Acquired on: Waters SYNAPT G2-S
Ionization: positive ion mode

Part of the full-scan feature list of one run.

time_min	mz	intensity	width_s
11.02	649.485	3.1e2	8
11.02	842.720	2.9e2	18
11.02	921.731	2.8e2	17
11.02	701.537	2.7e2	9
11.05	469.328	3.5e3	17
11.05	516.425	7.5e2	5
11.05	538.359	6.9e2	12
11.05	820.740	4.7e2	22
11.05	844.697	4.6e2	16
11.05	825.770	4.4e2	43
11.05	919.703	4.4e2	51
11.05	895.714	4.3e2	45
11.05	549.486	4.3e2	7
11.05	902.819	4.0e2	41
11.05	832.238	3.9e2	14
11.05	672.532	3.9e2	5
11.05	369.352	3.9e2	9
11.05	761.606	3.4e2	13
11.05	577.330	3.2e2	10
11.05	877.652	3.0e2	21
11.05	745.548	2.9e2	10
11.05	577.447	2.7e2	5
11.07	796.614	2.3e3	5
11.07	621.448	8.2e2	12
11.07	796.738	7.0e2	56
11.07	473.302	3.7e2	6
11.07	656.487	3.6e2	15
11.07	484.252	3.5e2	20
11.07	563.500	3.3e2	14
11.07	795.726	3.2e2	32
11.07	614.486	2.8e2	11
11.09	898.774	4.6e2	37
11.09	924.747	3.8e2	8
11.09	533.314	3.3e2	11
11.09	813.600	3.0e2	28
11.09	744.545	2.8e2	11
11.10	485.303	2.8e3	15
11.10	494.566	2.5e3	5
11.10	283.263	5.9e2	32
11.10	776.544	4.8e2	40
11.10	605.475	3.8e2	22
11.10	565.518	3.5e2	7
11.10	842.666	3.4e2	7
11.10	849.774	3.2e2	49
11.10	250.179	2.9e2	17
11.12	577.337	5.3e2	11
11.12	539.381	4.1e2	5
11.12	689.534	3.9e2	31
11.12	447.347	3.0e2	19
11.12	702.537	2.7e2	22
11.12	483.223	2.7e2	8
11.14	870.645	4.6e2	16
11.14	544.460	3.4e2	27
11.14	672.537	2.9e2	6
11.14	727.543	2.9e2	23
11.14	915.664	2.8e2	8
11.14	593.448	2.8e2	7
11.15	752.587	2.7e3	4
11.15	789.644	3.4e2	19
11.15	771.559	2.7e2	18
11.17	832.686	4.5e2	15
11.17	557.409	3.3e2	20
11.17	898.792	3.1e2	8
11.17	842.713	2.9e2	19
11.17	731.585	2.9e2	6
11.17	868.636	2.8e2	14
11.19	815.651	6.3e2	26
11.19	575.494	4.9e2	8
11.19	783.601	4.7e2	24
11.19	559.516	4.3e2	11
11.19	537.536	3.6e2	9
11.19	908.700	3.3e2	22
11.21	556.410	4.9e2	15
11.21	706.507	4.1e2	9
11.21	871.705	3.7e2	15
11.21	133.064	3.6e2	26
11.21	825.768	3.3e2	10
11.21	857.688	3.3e2	7
11.21	776.531	2.9e2	10
11.21	575.503	2.7e2	9
11.22	601.436	6.7e2	9
11.22	810.748	6.0e2	7
11.22	869.696	4.8e2	12
11.22	822.764	3.6e2	18
11.22	921.725	3.5e2	19
11.22	820.566	3.4e2	7
11.22	368.426	3.1e2	20
11.22	600.515	2.9e2	13
11.24	621.451	6.9e2	14
11.24	747.558	5.9e2	10
11.24	445.266	5.7e2	17
11.24	537.394	5.0e2	5
11.24	803.641	4.9e2	14
11.24	804.659	3.5e2	28
11.24	553.369	3.1e2	8
11.24	692.495	3.1e2	13
11.24	851.609	3.0e2	7
11.24	195.123	2.9e2	16
11.24	726.623	2.8e2	32
11.24	700.518	2.7e2	14
